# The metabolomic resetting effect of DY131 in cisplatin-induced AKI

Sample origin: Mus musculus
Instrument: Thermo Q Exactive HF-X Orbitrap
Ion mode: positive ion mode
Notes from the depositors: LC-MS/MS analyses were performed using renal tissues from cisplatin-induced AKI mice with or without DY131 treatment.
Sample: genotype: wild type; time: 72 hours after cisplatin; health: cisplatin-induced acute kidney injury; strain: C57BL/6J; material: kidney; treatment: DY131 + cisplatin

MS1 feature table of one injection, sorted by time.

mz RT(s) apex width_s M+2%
157.1 364 6.2e4 13 -
220.1 364 5.4e4 3 -
218.1 364 4.7e4 5 -
595.7 364 1.9e4 8 -
233.9 364 1.6e4 10 -
308.2 364 1.5e4 11 -
103.1 365 3.9e5 5 -
128.1 365 2.2e5 30 -
208.2 365 2.1e5 15 -
101.1 365 1.3e5 26 -
317.2 365 8.2e4 4 -
92.0 365 7.7e4 5 -
98.1 365 7.6e4 25 -
204.1 365 7.3e4 9 -
203.1 365 6.9e4 7 -
256.3 365 5.3e4 9 -
337.1 365 4.8e4 5 -
113.1 365 3.7e4 10 -
158.1 365 1.7e4 7 -
179.1 365 1.2e4 17 -
215.1 366 2.2e5 6 -
346.2 366 1.9e5 4 -
163.1 366 8.5e4 4 -
300.1 366 7.8e4 5 -
96.0 366 7.7e4 28 -
108.1 366 5.7e4 25 -
138.1 366 2.3e4 23 -
161.1 367 1.9e5 3 -
112.1 367 1.8e5 27 -
453.1 367 1.7e5 4 -
243.1 367 1.1e5 4 -
213.1 367 8.5e4 13 -
338.1 367 7.5e4 3 -
224.1 367 4.6e4 4 -
99.1 367 3.7e5 28 -
140.0 367 2.6e5 3 -
173.1 367 2.1e5 6 -
131.0 367 1.4e5 9 -
431.1 368 1.8e5 5 -
79.0 370 6.2e4 6 -
